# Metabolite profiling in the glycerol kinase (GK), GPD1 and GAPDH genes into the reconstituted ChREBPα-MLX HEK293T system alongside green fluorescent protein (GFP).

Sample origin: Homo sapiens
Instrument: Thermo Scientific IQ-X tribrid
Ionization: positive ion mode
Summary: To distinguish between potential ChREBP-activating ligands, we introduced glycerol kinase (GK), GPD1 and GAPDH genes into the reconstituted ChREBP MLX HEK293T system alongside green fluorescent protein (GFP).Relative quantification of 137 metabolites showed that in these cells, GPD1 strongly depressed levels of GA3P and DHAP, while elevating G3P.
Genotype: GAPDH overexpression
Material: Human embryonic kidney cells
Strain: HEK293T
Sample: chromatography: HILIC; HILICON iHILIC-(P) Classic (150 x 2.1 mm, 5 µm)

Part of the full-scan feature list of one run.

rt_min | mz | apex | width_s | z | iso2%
7.66 | 132.077 | 1.3e7 | 12 | 1 | -
7.66 | 194.048 | 4.2e6 | 6 | - | -
7.66 | 263.088 | 1.1e6 | 4 | - | -
7.66 | 149.058 | 9.2e5 | 7 | - | -
7.66 | 268.104 | 7.3e5 | 13 | - | -
7.69 | 664.117 | 3.3e7 | 7 | 1 | 6
7.71 | 132.077 | 4.6e7 | 7 | 1 | -
7.71 | 123.055 | 4.4e6 | 5 | - | -
7.71 | 170.058 | 1.0e6 | 12 | - | -
7.71 | 98.071 | 9.0e5 | 6 | - | -
7.73 | 162.113 | 5.6e6 | 7 | - | -
7.73 | 146.093 | 5.1e6 | 6 | - | -
7.81 | 90.055 | 1.7e7 | 6 | 1 | 1
7.83 | 123.055 | 4.9e6 | 12 | 1 | -
7.83 | 134.045 | 3.9e6 | 7 | 1 | -
7.86 | 90.055 | 2.1e7 | 10 | 1 | -
7.86 | 117.066 | 1.8e6 | 6 | 1 | -
7.88 | 104.071 | 8.8e7 | 7 | 1 | -
7.88 | 87.044 | 2.7e7 | 7 | 1 | -
7.88 | 86.060 | 1.5e7 | 7 | 1 | -
7.88 | 228.100 | 1.4e7 | 7 | 1 | -
7.88 | 162.076 | 6.6e6 | 7 | 1 | -
7.88 | 212.096 | 5.9e6 | 7 | 1 | 4
7.88 | 245.114 | 5.7e6 | 6 | 1 | -
7.88 | 106.050 | 3.6e6 | 6 | 1 | -
7.88 | 76.039 | 3.5e6 | 7 | 1 | -
7.88 | 323.146 | 1.6e6 | 6 | 1 | -
7.88 | 285.120 | 1.2e6 | 6 | - | -
7.88 | 274.069 | 1.2e6 | 7 | 1 | -
7.88 | 470.145 | 1.1e6 | 7 | 1 | -
7.88 | 310.114 | 9.7e5 | 6 | - | -
7.88 | 144.066 | 9.7e5 | 6 | - | -
7.91 | 266.124 | 7.3e5 | 8 | - | -
7.93 | 156.042 | 2.9e6 | 9 | 1 | -
7.96 | 118.086 | 2.3e6 | 11 | 1 | -
7.96 | 339.109 | 1.5e6 | 9 | 1 | -
8.04 | 184.073 | 4.8e8 | 8 | 1 | 1
8.04 | 367.140 | 7.1e7 | 8 | 1 | 1
8.04 | 216.063 | 1.2e7 | 8 | 1 | -
8.04 | 550.206 | 1.0e7 | 6 | 1 | 4
8.04 | 399.130 | 2.1e6 | 6 | 1 | -
8.04 | 198.053 | 2.1e6 | 8 | - | -
8.04 | 185.071 | 1.0e6 | 13 | - | -
8.04 | 427.107 | 8.6e5 | 6 | 1 | -
8.06 | 86.096 | 8.3e5 | 8 | - | -
8.14 | 262.051 | 6.3e6 | 13 | 1 | 2
8.14 | 361.184 | 3.8e6 | 5 | 1 | 2
8.14 | 173.021 | 3.8e6 | 6 | 1 | -
8.14 | 227.114 | 1.5e6 | 6 | 1 | -
8.14 | 470.144 | 1.4e6 | 6 | 1 | -
8.14 | 231.098 | 1.3e6 | 5 | 1 | -
8.14 | 364.073 | 1.2e6 | 6 | - | -
8.14 | 98.984 | 9.0e5 | 6 | - | -
8.14 | 309.129 | 8.1e5 | 11 | 1 | -
8.14 | 88.112 | 7.5e5 | 8 | - | -
8.17 | 116.071 | 8.0e6 | 6 | 1 | -
8.17 | 206.056 | 7.1e6 | 6 | 1 | -
8.17 | 162.113 | 4.9e6 | 6 | - | -
8.17 | 258.110 | 3.4e6 | 6 | 1 | -
8.17 | 118.086 | 2.2e6 | 12 | 1 | -
8.17 | 147.077 | 2.1e6 | 14 | - | -
8.17 | 222.029 | 1.9e6 | 16 | - | -
8.17 | 146.118 | 1.1e6 | 6 | - | -
8.17 | 130.050 | 1.0e6 | 16 | - | -
8.17 | 378.069 | 1.0e6 | 6 | - | -
8.17 | 104.107 | 9.1e5 | 6 | 1 | -
8.17 | 156.077 | 7.5e5 | 10 | - | -
8.22 | 176.103 | 5.0e6 | 8 | 1 | -
8.22 | 159.077 | 2.5e6 | 8 | 1 | -
8.33 | 608.090 | 3.2e7 | 6 | 1 | 5
8.33 | 204.087 | 2.1e7 | 8 | 1 | 1
8.33 | 186.076 | 8.0e6 | 8 | 1 | -
8.33 | 138.055 | 4.2e6 | 8 | 1 | -
8.33 | 405.010 | 2.3e6 | 6 | 1 | -
8.33 | 168.066 | 2.1e6 | 8 | 1 | -
8.33 | 144.066 | 1.6e6 | 8 | 1 | -
8.33 | 625.116 | 1.3e6 | 6 | 1 | -
8.33 | 422.037 | 1.2e6 | 6 | 1 | -
8.33 | 489.115 | 1.2e6 | 8 | 1 | -
8.35 | 90.055 | 1.6e6 | 14 | - | -
8.37 | 212.043 | 1.4e8 | 9 | 1 | 1
8.37 | 423.080 | 2.1e7 | 6 | 1 | 2
8.37 | 819.125 | 5.1e6 | 7 | 1 | 8
8.37 | 634.116 | 3.5e6 | 6 | 1 | -
8.37 | 194.033 | 1.6e6 | 9 | - | -
8.37 | 213.041 | 1.6e6 | 6 | - | -
8.37 | 616.046 | 1.4e6 | 7 | 1 | -
8.40 | 845.150 | 7.5e5 | 8 | - | -
8.45 | 132.077 | 2.0e7 | 14 | 1 | -
8.45 | 114.066 | 1.8e7 | 11 | 1 | -
8.45 | 212.095 | 6.2e6 | 6 | 1 | 6
8.45 | 308.092 | 4.9e6 | 11 | 1 | 4
8.45 | 120.066 | 3.2e6 | 9 | - | -
8.45 | 395.110 | 2.5e6 | 11 | 1 | -
8.45 | 615.155 | 2.0e6 | 6 | 1 | -
8.45 | 90.055 | 1.7e6 | 9 | - | -
8.45 | 104.071 | 1.6e6 | 6 | - | -
8.45 | 239.032 | 1.2e6 | 5 | - | -
8.45 | 290.021 | 1.1e6 | 11 | - | -
8.45 | 171.113 | 9.7e5 | 9 | - | -
